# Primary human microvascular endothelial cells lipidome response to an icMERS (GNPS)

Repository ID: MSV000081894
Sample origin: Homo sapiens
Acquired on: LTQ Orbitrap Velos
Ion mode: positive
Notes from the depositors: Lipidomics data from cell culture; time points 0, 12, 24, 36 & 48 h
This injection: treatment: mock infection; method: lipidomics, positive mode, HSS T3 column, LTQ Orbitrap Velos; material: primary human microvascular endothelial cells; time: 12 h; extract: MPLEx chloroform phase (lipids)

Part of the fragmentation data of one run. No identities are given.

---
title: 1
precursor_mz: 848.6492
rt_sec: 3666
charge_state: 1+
mz: [184.009, 526.395, 562.458, 663.635, 665.697, 707.623, 788.526, 789.599, 830.666, 831.807]
intensity: [999, 52, 15, 75, 23, 250, 31, 116, 26, 24]

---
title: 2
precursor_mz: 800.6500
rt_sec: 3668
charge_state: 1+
mz: [184.045, 185.004, 657.616, 658.614, 659.602, 740.575, 781.792, 782.745]
intensity: [999, 54, 55, 166, 805, 12, 14, 34]

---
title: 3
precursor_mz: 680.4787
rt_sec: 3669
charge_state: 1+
mz: [311.307, 426.498, 617.614, 620.717, 622.747, 624.520, 644.755, 645.684, 662.719, 663.615]
intensity: [667, 120, 119, 96, 123, 600, 176, 259, 999, 806]

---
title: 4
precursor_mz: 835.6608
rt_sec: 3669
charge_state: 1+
mz: [146.981, 184.073, 264.268, 390.372, 612.606, 630.617, 652.599, 653.604, 776.591]
intensity: [313, 72, 15, 22, 96, 15, 999, 104, 52]

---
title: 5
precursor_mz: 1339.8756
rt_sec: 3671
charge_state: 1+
mz: [528.129, 632.664, 774.702, 956.980, 971.629, 1007.320, 1118.973, 1137.036, 1177.768, 1322.167]
intensity: [185, 422, 999, 371, 152, 123, 366, 158, 145, 611]

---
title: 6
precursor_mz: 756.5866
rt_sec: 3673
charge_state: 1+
mz: [339.304, 364.248, 367.328, 390.299, 392.280, 393.334, 418.341, 446.379, 615.625, 738.620]
intensity: [44, 196, 279, 999, 46, 115, 243, 45, 298, 222]

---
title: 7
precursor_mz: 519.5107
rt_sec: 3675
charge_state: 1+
mz: [95.085, 97.101, 109.101, 111.116, 113.059, 123.116, 137.096, 137.132, 151.148, 165.163]
intensity: [779, 304, 999, 299, 241, 852, 184, 780, 362, 223]

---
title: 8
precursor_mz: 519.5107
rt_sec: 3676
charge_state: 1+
mz: [323.290, 337.323, 351.324, 365.338, 379.355, 393.389, 407.402, 421.427, 435.424, 501.523]
intensity: [121, 133, 150, 153, 182, 169, 129, 142, 180, 999]

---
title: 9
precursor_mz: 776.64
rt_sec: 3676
mz: [124.999, 146.981, 184.073, 185.076, 186.077, 652.599]
intensity: [20, 23, 999, 220, 72, 256]

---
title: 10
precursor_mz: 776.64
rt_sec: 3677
mz: [184.071, 185.092, 186.106, 652.715, 653.354, 733.632]
intensity: [467, 113, 37, 999, 25, 17]

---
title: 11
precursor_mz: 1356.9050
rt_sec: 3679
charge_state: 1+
mz: [748.551, 760.657, 761.917, 762.903, 773.124, 789.901, 813.998, 888.801, 1155.006, 1339.193]
intensity: [522, 470, 267, 317, 223, 236, 999, 450, 318, 598]

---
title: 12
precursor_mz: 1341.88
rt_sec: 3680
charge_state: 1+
mz: [594.954, 746.781, 748.800, 774.805, 775.840, 874.680, 972.671, 1120.923, 1138.874, 1323.963]
intensity: [183, 245, 522, 582, 416, 445, 225, 422, 219, 999]

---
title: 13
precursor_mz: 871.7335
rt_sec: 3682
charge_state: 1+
mz: [686.038, 686.713, 688.662, 689.693, 811.884, 812.693, 813.652, 815.611, 853.870, 854.843]
intensity: [172, 799, 102, 56, 95, 570, 999, 43, 117, 67]

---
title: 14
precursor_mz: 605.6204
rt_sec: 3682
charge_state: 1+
mz: [95.085, 97.101, 109.101, 111.116, 123.116, 125.132, 137.132, 151.148, 165.163, 265.252]
intensity: [629, 827, 999, 835, 715, 324, 410, 582, 218, 158]

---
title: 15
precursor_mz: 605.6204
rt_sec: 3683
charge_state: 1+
mz: [137.101, 151.168, 153.072, 165.159, 179.179, 193.199, 265.245, 569.656, 587.654, 588.656]
intensity: [166, 414, 136, 190, 179, 429, 282, 489, 999, 468]

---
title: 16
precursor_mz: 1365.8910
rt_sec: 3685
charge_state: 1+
mz: [168.134, 184.072, 381.840, 461.149, 977.965, 999.748, 1128.778, 1299.330, 1353.490, 1365.872]
intensity: [44, 118, 45, 40, 39, 71, 46, 41, 42, 999]

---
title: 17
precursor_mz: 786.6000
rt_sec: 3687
mz: [184.041, 309.320, 310.323, 311.321, 601.642, 645.688, 727.737, 767.891, 768.848]
intensity: [462, 201, 183, 41, 11, 999, 37, 17, 36]

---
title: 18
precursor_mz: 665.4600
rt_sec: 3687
mz: [309.278, 310.282, 311.293, 496.267, 497.272, 552.330, 553.334, 608.392, 609.396, 665.458]
intensity: [198, 55, 208, 212, 317, 392, 942, 199, 999, 395]

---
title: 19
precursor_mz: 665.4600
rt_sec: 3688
mz: [552.362, 553.350, 607.491, 608.491, 609.448, 610.347, 630.590, 647.667, 648.666]
intensity: [48, 114, 14, 199, 999, 11, 10, 27, 14]

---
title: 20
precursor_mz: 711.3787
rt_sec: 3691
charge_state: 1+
mz: [319.307, 337.315, 339.985, 370.439, 565.606, 587.612, 655.597, 676.347, 692.762, 694.177]
intensity: [212, 999, 266, 16, 33, 23, 40, 14, 85, 749]

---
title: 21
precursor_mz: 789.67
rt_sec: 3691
mz: [184.064, 185.029, 186.009, 604.604, 770.712, 771.708, 789.676]
intensity: [999, 211, 70, 16, 27, 183, 52]

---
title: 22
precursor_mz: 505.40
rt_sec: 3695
mz: [109.100, 123.081, 137.153, 151.115, 165.174, 179.225, 193.185, 469.450, 486.899, 487.544]
intensity: [67, 100, 92, 119, 94, 62, 108, 113, 148, 999]

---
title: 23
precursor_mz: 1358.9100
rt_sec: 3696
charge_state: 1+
mz: [632.821, 774.801, 775.817, 791.762, 814.746, 994.898, 1156.844, 1176.755, 1257.784, 1340.689]
intensity: [408, 999, 591, 426, 322, 419, 361, 380, 358, 444]

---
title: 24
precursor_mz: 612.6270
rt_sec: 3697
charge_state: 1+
mz: [296.331, 324.362, 426.430, 454.461, 468.476, 538.554, 552.570, 566.586, 594.617, 612.623]
intensity: [235, 309, 298, 264, 248, 250, 315, 384, 356, 999]

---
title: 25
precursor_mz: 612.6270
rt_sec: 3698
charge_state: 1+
mz: [324.385, 352.363, 426.449, 454.439, 524.602, 538.560, 552.565, 566.586, 594.596, 612.630]
intensity: [129, 116, 108, 111, 95, 105, 138, 163, 999, 611]

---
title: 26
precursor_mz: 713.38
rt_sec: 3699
mz: [337.351, 339.395, 439.388, 440.379, 467.434, 468.455, 524.569, 676.774, 694.997, 696.192]
intensity: [399, 262, 256, 333, 150, 276, 251, 194, 244, 999]

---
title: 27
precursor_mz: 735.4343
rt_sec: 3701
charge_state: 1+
mz: [184.039, 322.016, 361.394, 378.308, 379.394, 592.706, 594.699, 716.808, 717.811, 718.449]
intensity: [138, 283, 335, 23, 999, 18, 27, 42, 116, 415]

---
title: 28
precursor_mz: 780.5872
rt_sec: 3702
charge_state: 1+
mz: [361.297, 389.329, 390.385, 392.277, 420.324, 421.031, 484.308, 639.585, 762.661]
intensity: [220, 69, 19, 195, 999, 34, 11, 48, 176]

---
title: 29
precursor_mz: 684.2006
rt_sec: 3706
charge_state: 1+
mz: [149.044, 221.084, 225.042, 281.050, 285.009, 341.017, 355.069, 359.027, 400.983, 429.087]
intensity: [248, 442, 243, 172, 160, 999, 642, 687, 161, 373]

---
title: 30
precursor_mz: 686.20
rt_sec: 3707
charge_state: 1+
mz: [149.044, 221.084, 341.017, 342.017, 343.014, 355.069, 357.067, 359.028, 361.025, 431.085]
intensity: [476, 634, 856, 511, 999, 564, 629, 670, 706, 494]

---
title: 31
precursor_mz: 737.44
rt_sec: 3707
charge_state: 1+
mz: [322.053, 323.172, 323.972, 361.368, 379.441, 381.421, 591.645, 718.224, 719.735, 720.464]
intensity: [176, 78, 297, 463, 999, 841, 106, 88, 585, 760]

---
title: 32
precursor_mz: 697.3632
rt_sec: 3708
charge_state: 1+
mz: [305.285, 311.388, 323.358, 340.140, 566.604, 639.611, 641.551, 677.907, 678.813, 680.122]
intensity: [159, 60, 979, 236, 51, 33, 136, 45, 171, 999]

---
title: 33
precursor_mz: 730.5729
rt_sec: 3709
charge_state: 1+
mz: [339.328, 364.280, 364.904, 367.338, 390.449, 392.312, 392.930, 418.328, 420.285, 712.608]
intensity: [223, 629, 17, 191, 22, 999, 27, 64, 73, 288]

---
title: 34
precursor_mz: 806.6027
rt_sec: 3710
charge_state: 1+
mz: [91.054, 95.085, 119.085, 133.101, 203.179, 348.362, 361.273, 387.288, 415.319, 446.338]
intensity: [145, 149, 183, 157, 205, 231, 999, 363, 382, 462]

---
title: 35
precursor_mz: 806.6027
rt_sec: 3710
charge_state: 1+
mz: [361.299, 387.310, 392.305, 415.324, 420.352, 446.371, 447.028, 484.273, 665.642, 788.638]
intensity: [161, 54, 232, 87, 160, 999, 27, 15, 78, 171]

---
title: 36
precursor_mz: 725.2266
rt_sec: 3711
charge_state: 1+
mz: [351.361, 361.301, 364.299, 365.303, 451.376, 668.565, 669.581, 706.575, 707.681, 708.449]
intensity: [280, 275, 866, 389, 136, 215, 382, 374, 999, 466]

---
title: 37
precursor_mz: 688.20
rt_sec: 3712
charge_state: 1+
mz: [149.044, 221.084, 223.080, 342.017, 343.014, 344.014, 345.012, 357.066, 361.025, 431.086]
intensity: [352, 340, 326, 367, 999, 402, 386, 694, 692, 365]

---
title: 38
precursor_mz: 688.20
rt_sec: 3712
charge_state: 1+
mz: [283.243, 311.299, 342.991, 357.054, 429.071, 430.133, 431.091, 432.090, 433.059, 671.624]
intensity: [242, 158, 146, 199, 150, 241, 999, 519, 790, 158]

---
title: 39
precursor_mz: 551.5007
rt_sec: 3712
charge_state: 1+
mz: [123.087, 125.086, 137.084, 151.157, 211.229, 221.232, 239.227, 495.319, 533.605, 534.548]
intensity: [120, 60, 97, 68, 86, 117, 999, 909, 162, 180]

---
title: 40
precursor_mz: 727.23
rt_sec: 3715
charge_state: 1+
mz: [387.218, 388.180, 419.207, 475.453, 587.092, 670.585, 678.624, 681.543, 709.435, 710.452]
intensity: [305, 346, 579, 538, 622, 320, 257, 235, 999, 377]

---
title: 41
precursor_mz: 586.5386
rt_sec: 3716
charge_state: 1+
mz: [285.219, 313.296, 341.164, 468.570, 505.650, 523.774, 551.529, 567.713, 568.645, 569.530]
intensity: [59, 620, 61, 120, 63, 297, 497, 87, 999, 397]

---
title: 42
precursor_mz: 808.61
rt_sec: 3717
mz: [362.291, 392.245, 393.293, 420.344, 421.336, 446.372, 447.364, 448.339, 667.625, 790.671]
intensity: [139, 147, 190, 165, 250, 500, 837, 510, 999, 353]

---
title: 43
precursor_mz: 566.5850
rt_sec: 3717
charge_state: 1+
mz: [95.085, 109.101, 239.236, 267.268, 296.331, 300.325, 310.310, 537.579, 548.575, 566.586]
intensity: [43, 33, 39, 999, 95, 76, 97, 34, 104, 467]

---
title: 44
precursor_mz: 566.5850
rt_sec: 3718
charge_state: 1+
mz: [239.259, 267.277, 268.235, 295.322, 296.329, 300.338, 310.354, 536.681, 548.636, 549.596]
intensity: [30, 999, 38, 33, 20, 114, 33, 20, 354, 68]

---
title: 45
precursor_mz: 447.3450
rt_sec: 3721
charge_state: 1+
mz: [83.051, 85.086, 99.080, 141.128, 149.072, 166.981, 289.083, 307.155, 348.411, 349.423]
intensity: [19, 240, 178, 877, 64, 22, 999, 337, 23, 33]

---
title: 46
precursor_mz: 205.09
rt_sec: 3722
mz: [104.062, 123.014, 135.081, 149.133]
intensity: [307, 325, 999, 719]

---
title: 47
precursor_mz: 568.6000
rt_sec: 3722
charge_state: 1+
mz: [97.101, 111.116, 267.268, 268.271, 296.330, 300.325, 312.325, 328.357, 550.592, 568.600]
intensity: [13, 12, 55, 59, 20, 362, 15, 11, 18, 999]

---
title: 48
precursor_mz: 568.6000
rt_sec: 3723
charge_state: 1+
mz: [267.315, 268.309, 269.316, 300.355, 301.341, 505.670, 549.674, 550.667, 551.570]
intensity: [109, 99, 16, 999, 92, 14, 31, 93, 37]

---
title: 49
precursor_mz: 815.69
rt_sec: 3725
mz: [184.076, 185.068, 186.089, 629.710, 630.676, 674.878, 757.858, 797.799]
intensity: [999, 223, 61, 20, 120, 14, 14, 267]

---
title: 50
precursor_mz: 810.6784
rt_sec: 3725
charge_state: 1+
mz: [184.064, 627.618, 630.619, 648.593, 668.760, 669.652, 750.641, 751.590, 792.081, 792.712]
intensity: [210, 49, 227, 81, 60, 406, 282, 557, 70, 999]

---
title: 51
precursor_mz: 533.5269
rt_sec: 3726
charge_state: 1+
mz: [95.085, 97.101, 109.101, 113.059, 123.116, 137.096, 137.132, 151.148, 165.163, 533.520]
intensity: [649, 389, 945, 967, 999, 441, 843, 699, 359, 488]

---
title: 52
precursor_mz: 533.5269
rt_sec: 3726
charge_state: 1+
mz: [267.216, 281.249, 309.247, 323.298, 351.339, 365.366, 393.381, 407.383, 449.432, 515.520]
intensity: [181, 170, 215, 218, 182, 219, 190, 187, 188, 999]

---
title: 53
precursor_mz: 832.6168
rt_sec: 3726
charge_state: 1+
mz: [91.054, 93.069, 95.085, 105.069, 119.085, 133.101, 184.073, 348.362, 374.377, 387.288]
intensity: [473, 356, 372, 333, 407, 298, 999, 401, 433, 603]

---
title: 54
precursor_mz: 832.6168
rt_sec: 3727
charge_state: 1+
mz: [361.280, 387.308, 418.316, 446.374, 470.422, 472.375, 473.092, 647.626, 691.648, 814.708]
intensity: [117, 162, 40, 610, 17, 999, 30, 17, 56, 205]

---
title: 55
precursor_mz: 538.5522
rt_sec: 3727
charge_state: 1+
mz: [95.085, 109.101, 183.174, 239.236, 254.284, 267.268, 272.294, 282.314, 300.326, 520.542]
intensity: [80, 91, 84, 999, 107, 868, 113, 95, 97, 482]

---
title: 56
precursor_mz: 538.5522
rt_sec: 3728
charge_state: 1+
mz: [123.159, 167.105, 239.179, 254.286, 267.243, 464.491, 485.505, 503.482, 520.608, 521.490]
intensity: [48, 58, 118, 49, 129, 62, 103, 999, 356, 363]

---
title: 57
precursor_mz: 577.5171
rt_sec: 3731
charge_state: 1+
mz: [95.085, 97.101, 109.101, 111.116, 121.101, 123.116, 135.117, 239.236, 265.252, 577.517]
intensity: [628, 326, 488, 170, 220, 300, 229, 152, 199, 999]

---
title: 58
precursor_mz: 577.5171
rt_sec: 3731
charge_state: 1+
mz: [151.172, 239.262, 247.234, 265.258, 313.308, 321.287, 503.520, 521.471, 558.600, 559.619]
intensity: [127, 437, 215, 999, 300, 231, 119, 121, 264, 920]

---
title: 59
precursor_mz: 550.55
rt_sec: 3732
mz: [123.131, 137.105, 211.175, 221.237, 239.263, 267.261, 494.804, 495.487, 532.694, 533.565]
intensity: [115, 92, 140, 86, 778, 120, 94, 92, 264, 999]

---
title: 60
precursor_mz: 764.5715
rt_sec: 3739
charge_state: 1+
mz: [184.050, 465.383, 467.373, 491.425, 493.346, 575.546, 579.529, 729.782, 746.733, 747.722]
intensity: [293, 87, 649, 999, 91, 468, 460, 106, 121, 166]

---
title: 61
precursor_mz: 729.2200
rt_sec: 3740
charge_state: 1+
mz: [390.399, 391.412, 473.535, 669.792, 670.737, 671.726, 693.809, 710.914, 711.758, 712.914]
intensity: [88, 74, 108, 196, 181, 102, 133, 242, 999, 104]

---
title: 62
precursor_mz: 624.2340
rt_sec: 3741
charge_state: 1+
mz: [147.065, 149.044, 207.032, 221.084, 225.042, 239.094, 281.050, 295.102, 299.061, 369.121]
intensity: [119, 357, 213, 999, 549, 315, 300, 358, 202, 112]

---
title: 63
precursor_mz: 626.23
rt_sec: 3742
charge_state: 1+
mz: [149.045, 207.032, 221.084, 222.084, 223.080, 225.043, 227.039, 239.095, 281.051, 295.102]
intensity: [461, 221, 999, 300, 435, 591, 247, 286, 224, 301]

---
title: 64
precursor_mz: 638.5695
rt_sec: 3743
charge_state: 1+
mz: [283.263, 310.310, 311.292, 311.316, 353.352, 354.360, 355.339, 371.362, 372.365, 620.624]
intensity: [497, 999, 475, 782, 165, 175, 167, 176, 221, 88]

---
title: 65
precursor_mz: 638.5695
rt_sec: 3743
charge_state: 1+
mz: [283.268, 311.327, 339.339, 353.426, 354.399, 372.398, 603.658, 619.815, 620.740, 621.626]
intensity: [81, 109, 455, 159, 188, 34, 278, 56, 999, 364]

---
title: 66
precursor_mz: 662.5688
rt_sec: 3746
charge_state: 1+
mz: [203.246, 269.239, 287.228, 341.330, 341.943, 361.284, 519.573, 627.608, 644.844, 645.607]
intensity: [22, 52, 135, 833, 29, 110, 26, 169, 114, 999]

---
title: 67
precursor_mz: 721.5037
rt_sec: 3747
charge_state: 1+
mz: [184.095, 336.025, 351.393, 366.431, 580.599, 665.591, 686.842, 702.809, 703.734, 704.661]
intensity: [999, 101, 105, 101, 350, 110, 138, 105, 357, 349]

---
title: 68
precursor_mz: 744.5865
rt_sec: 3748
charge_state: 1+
mz: [353.320, 364.249, 367.323, 378.289, 381.336, 392.281, 406.321, 432.325, 603.563, 726.709]
intensity: [164, 999, 203, 739, 317, 719, 157, 349, 260, 545]

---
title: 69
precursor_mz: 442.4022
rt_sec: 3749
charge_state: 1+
mz: [424.234, 425.382]
intensity: [999, 533]

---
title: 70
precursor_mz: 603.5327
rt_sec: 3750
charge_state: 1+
mz: [236.281, 247.251, 252.279, 264.287, 265.265, 321.271, 339.288, 529.531, 584.653, 585.616]
intensity: [241, 194, 108, 288, 960, 200, 327, 261, 638, 999]

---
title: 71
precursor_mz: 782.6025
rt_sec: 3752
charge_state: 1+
mz: [294.365, 364.323, 390.388, 392.344, 393.364, 419.418, 420.396, 470.407, 641.669, 764.711]
intensity: [27, 150, 43, 999, 21, 79, 23, 15, 108, 182]

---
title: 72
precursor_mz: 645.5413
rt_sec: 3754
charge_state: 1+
mz: [175.154, 189.175, 203.182, 245.230, 269.247, 287.239, 341.289, 343.295, 361.282, 627.595]
intensity: [25, 59, 127, 24, 246, 999, 751, 28, 238, 794]

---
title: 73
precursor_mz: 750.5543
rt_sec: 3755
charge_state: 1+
mz: [184.024, 185.028, 364.240, 387.349, 390.249, 451.326, 603.659, 731.870, 732.660, 733.691]
intensity: [999, 251, 341, 163, 441, 193, 203, 133, 315, 195]

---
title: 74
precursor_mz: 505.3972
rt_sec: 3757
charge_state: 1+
mz: [109.131, 111.122, 125.078, 235.267, 337.376, 447.483, 469.514, 486.592, 487.553, 488.533]
intensity: [52, 55, 69, 99, 56, 52, 118, 141, 999, 76]

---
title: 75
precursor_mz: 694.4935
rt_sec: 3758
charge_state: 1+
mz: [123.079, 184.073, 307.261, 309.278, 311.292, 323.332, 356.388, 462.135, 620.667, 676.686]
intensity: [443, 835, 479, 999, 866, 812, 831, 562, 434, 552]

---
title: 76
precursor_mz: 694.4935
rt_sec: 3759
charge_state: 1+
mz: [309.375, 323.376, 631.596, 634.737, 636.759, 638.581, 659.773, 675.853, 676.738, 677.646]
intensity: [131, 138, 135, 257, 143, 120, 264, 115, 999, 793]

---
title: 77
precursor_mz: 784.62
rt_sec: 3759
mz: [95.085, 184.073, 294.315, 295.318, 391.320, 392.323, 393.326, 394.298, 420.355, 643.601]
intensity: [54, 575, 39, 43, 531, 999, 712, 89, 50, 273]

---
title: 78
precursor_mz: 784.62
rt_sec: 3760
mz: [184.044, 391.474, 392.363, 393.300, 394.268, 420.357, 421.369, 643.578, 765.749, 766.648]
intensity: [44, 191, 834, 939, 379, 29, 27, 999, 53, 254]

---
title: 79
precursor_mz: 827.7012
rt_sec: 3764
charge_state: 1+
mz: [184.055, 185.023, 685.788, 686.629, 809.698, 827.697]
intensity: [999, 26, 21, 228, 215, 26]

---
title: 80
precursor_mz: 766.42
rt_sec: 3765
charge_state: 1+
mz: [102.128, 184.073, 236.237, 264.268, 294.315, 295.318, 296.321, 340.320, 663.311, 673.538]
intensity: [115, 942, 102, 208, 999, 989, 88, 127, 68, 62]

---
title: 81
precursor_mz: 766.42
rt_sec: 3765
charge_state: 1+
mz: [294.318, 295.297, 340.378, 586.564, 625.615, 723.750, 731.910, 747.904, 748.761, 749.708]
intensity: [361, 525, 238, 268, 999, 309, 179, 200, 387, 324]

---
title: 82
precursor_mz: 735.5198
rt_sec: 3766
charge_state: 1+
mz: [95.085, 97.101, 109.101, 111.116, 123.116, 124.999, 184.073, 185.077, 255.120, 322.013]
intensity: [68, 38, 50, 25, 37, 26, 999, 127, 19, 97]

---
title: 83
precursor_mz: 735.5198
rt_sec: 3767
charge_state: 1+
mz: [184.020, 185.069, 321.986, 361.360, 379.370, 675.753, 716.092, 716.904, 718.272, 718.979]
intensity: [541, 50, 771, 296, 999, 27, 22, 102, 941, 20]

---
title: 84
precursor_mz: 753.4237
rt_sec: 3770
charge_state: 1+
mz: [364.276, 365.266, 392.332, 393.325, 612.600, 696.738, 697.670, 734.772, 735.745, 736.531]
intensity: [358, 273, 893, 776, 508, 428, 346, 407, 999, 421]

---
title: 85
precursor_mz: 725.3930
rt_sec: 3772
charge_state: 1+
mz: [237.285, 333.358, 340.016, 351.319, 706.413, 707.743, 708.407]
intensity: [12, 234, 206, 999, 22, 134, 482]

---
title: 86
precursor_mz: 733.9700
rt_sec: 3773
mz: [184.073, 185.076, 638.458]
intensity: [999, 128, 12]

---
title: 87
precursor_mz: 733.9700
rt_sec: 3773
mz: [184.000, 185.072, 592.675, 673.610, 675.682, 677.414, 687.695, 697.763, 715.732, 716.731]
intensity: [999, 48, 70, 31, 34, 48, 38, 34, 172, 37]

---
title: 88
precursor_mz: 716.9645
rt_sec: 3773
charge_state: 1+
mz: [184.106, 575.371, 609.360, 656.754, 657.793, 661.499, 680.837, 681.733, 698.733, 699.695]
intensity: [106, 127, 95, 130, 192, 297, 134, 107, 999, 906]

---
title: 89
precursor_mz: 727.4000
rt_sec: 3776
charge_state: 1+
mz: [340.138, 340.936, 342.009, 351.287, 352.395, 353.351, 453.262, 708.129, 709.657, 710.407]
intensity: [175, 184, 232, 999, 466, 585, 24, 35, 306, 822]

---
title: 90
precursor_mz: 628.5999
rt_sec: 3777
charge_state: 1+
mz: [95.085, 250.253, 252.268, 262.252, 264.268, 280.263, 282.278, 610.590, 628.603]
intensity: [12, 121, 18, 999, 154, 192, 27, 17, 13]

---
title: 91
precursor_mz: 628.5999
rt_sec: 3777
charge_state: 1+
mz: [262.282, 264.297, 280.296, 366.385, 408.414, 411.369, 439.469, 598.661, 610.632, 611.290]
intensity: [584, 83, 54, 23, 19, 26, 21, 151, 999, 35]

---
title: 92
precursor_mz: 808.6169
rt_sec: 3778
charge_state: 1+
mz: [95.085, 121.101, 184.073, 294.315, 363.289, 391.320, 392.291, 417.335, 418.307, 419.351]
intensity: [135, 105, 501, 102, 225, 846, 191, 999, 163, 253]

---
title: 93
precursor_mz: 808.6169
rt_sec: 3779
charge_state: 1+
mz: [363.350, 390.371, 391.479, 392.330, 417.430, 418.333, 419.340, 446.379, 667.676, 790.721]
intensity: [62, 269, 325, 999, 586, 997, 125, 336, 305, 388]

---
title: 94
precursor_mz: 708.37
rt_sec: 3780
mz: [184.073, 185.077, 186.078, 339.325, 495.261, 551.327, 607.388, 652.488, 663.450, 690.518]
intensity: [999, 259, 99, 94, 69, 302, 476, 55, 231, 57]

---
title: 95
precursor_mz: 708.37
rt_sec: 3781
mz: [184.077, 333.382, 351.372, 651.309, 652.648, 663.447, 673.767, 689.719, 690.661, 691.644]
intensity: [154, 65, 172, 65, 61, 999, 93, 117, 323, 180]

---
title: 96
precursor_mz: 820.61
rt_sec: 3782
mz: [184.021, 361.261, 406.305, 434.332, 460.333, 461.276, 635.639, 679.619, 802.628]
intensity: [19, 141, 12, 18, 999, 11, 29, 28, 148]

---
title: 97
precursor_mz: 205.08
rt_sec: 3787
mz: [100.113, 121.101, 149.132, 176.155]
intensity: [586, 691, 999, 824]

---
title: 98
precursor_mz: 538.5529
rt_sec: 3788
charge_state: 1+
mz: [123.107, 167.141, 191.222, 239.251, 300.300, 503.533, 504.231, 508.531, 520.669, 521.593]
intensity: [56, 55, 25, 31, 29, 999, 26, 17, 611, 452]

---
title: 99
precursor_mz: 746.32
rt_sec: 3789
mz: [184.017, 365.240, 604.819, 605.625, 685.761, 686.685, 709.704, 727.751, 728.714, 729.547]
intensity: [608, 18, 78, 999, 27, 21, 20, 175, 122, 21]

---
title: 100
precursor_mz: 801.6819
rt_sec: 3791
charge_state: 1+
mz: [184.082, 659.695, 660.651, 783.104, 783.773]
intensity: [999, 25, 158, 14, 203]

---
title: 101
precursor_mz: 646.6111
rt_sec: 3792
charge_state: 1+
mz: [555.620, 573.624, 587.657, 589.492, 591.392, 601.763, 602.663, 611.670, 629.666, 630.618]
intensity: [49, 50, 21, 22, 149, 51, 21, 57, 999, 53]

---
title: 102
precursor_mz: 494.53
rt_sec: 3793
mz: [228.232, 242.247, 256.263, 284.295, 340.355, 396.419, 439.202, 476.475]
intensity: [319, 621, 284, 268, 311, 292, 999, 306]

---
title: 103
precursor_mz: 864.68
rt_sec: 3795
mz: [184.016, 578.590, 657.595, 679.560, 681.714, 723.653, 804.758, 805.669, 806.738, 846.810]
intensity: [999, 28, 26, 167, 41, 142, 28, 205, 27, 64]

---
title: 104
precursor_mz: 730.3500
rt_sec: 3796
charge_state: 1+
mz: [129.120, 140.850, 184.073, 223.749, 339.289, 367.320, 437.120, 700.981, 730.351]
intensity: [48, 43, 276, 51, 338, 260, 56, 51, 999]

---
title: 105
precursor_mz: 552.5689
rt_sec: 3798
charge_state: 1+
mz: [268.321, 296.339, 297.290, 311.331, 409.343, 496.298, 506.561, 517.545, 534.656, 535.524]
intensity: [34, 45, 31, 33, 36, 168, 88, 125, 414, 999]

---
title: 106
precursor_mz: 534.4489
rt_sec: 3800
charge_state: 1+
mz: [352.437, 366.420, 380.421, 408.461, 478.429, 490.590, 498.550, 515.682, 516.568, 517.388]
intensity: [59, 50, 50, 53, 58, 55, 98, 93, 999, 189]

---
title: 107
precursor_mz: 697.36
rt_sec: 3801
mz: [305.366, 309.346, 311.315, 312.300, 323.293, 340.059, 641.587, 678.907, 679.752, 680.473]
intensity: [174, 162, 518, 116, 999, 231, 833, 569, 816, 945]

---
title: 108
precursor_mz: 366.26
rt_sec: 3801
mz: [95.085, 97.101, 109.101, 121.099, 197.058, 218.765]
intensity: [844, 915, 999, 799, 872, 653]

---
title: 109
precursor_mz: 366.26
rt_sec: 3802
mz: [137.147, 163.165, 268.277, 275.329, 282.258, 296.268, 310.352, 311.303, 331.319, 348.305]
intensity: [110, 147, 192, 185, 134, 159, 115, 197, 173, 999]

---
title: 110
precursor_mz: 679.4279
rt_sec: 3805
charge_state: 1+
mz: [511.320, 567.271, 619.644, 621.872, 623.326, 624.326, 660.830, 661.718, 662.669]
intensity: [20, 293, 18, 16, 999, 11, 37, 97, 38]

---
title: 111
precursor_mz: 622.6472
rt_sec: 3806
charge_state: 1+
mz: [356.373, 564.644, 566.506, 567.442, 576.626, 577.721, 586.659, 587.626, 604.686, 605.664]
intensity: [18, 18, 34, 18, 21, 20, 44, 29, 999, 285]

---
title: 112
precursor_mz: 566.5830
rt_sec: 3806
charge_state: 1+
mz: [267.268, 268.271, 280.299, 294.315, 295.299, 300.325, 312.325, 548.575, 549.578, 566.585]
intensity: [999, 37, 35, 32, 32, 48, 128, 217, 29, 454]

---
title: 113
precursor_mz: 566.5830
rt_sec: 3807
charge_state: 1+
mz: [239.258, 267.314, 280.320, 282.339, 295.333, 298.355, 310.375, 312.386, 548.672, 549.613]
intensity: [16, 999, 20, 38, 45, 46, 18, 157, 467, 86]

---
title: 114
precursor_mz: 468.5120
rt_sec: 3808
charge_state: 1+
mz: [300.334, 314.353, 329.079, 356.418, 451.517]
intensity: [301, 466, 259, 178, 999]

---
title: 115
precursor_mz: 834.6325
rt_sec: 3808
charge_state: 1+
mz: [93.069, 95.085, 107.085, 119.085, 121.101, 184.073, 348.362, 389.304, 443.350, 446.338]
intensity: [51, 63, 50, 47, 64, 246, 133, 999, 82, 215]

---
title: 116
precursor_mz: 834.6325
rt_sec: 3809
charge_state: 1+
mz: [389.306, 392.312, 418.361, 443.396, 444.389, 446.359, 472.395, 474.372, 693.713, 816.734]
intensity: [244, 63, 18, 42, 30, 999, 41, 25, 52, 165]

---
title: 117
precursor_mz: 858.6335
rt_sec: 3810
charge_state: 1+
mz: [91.054, 93.069, 105.069, 119.085, 131.085, 133.101, 184.073, 376.393, 385.273, 474.369]
intensity: [65, 61, 51, 65, 66, 48, 220, 160, 999, 286]

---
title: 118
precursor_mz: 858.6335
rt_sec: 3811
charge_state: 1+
mz: [385.290, 474.402, 673.717, 717.651, 840.719]
intensity: [173, 999, 12, 27, 132]
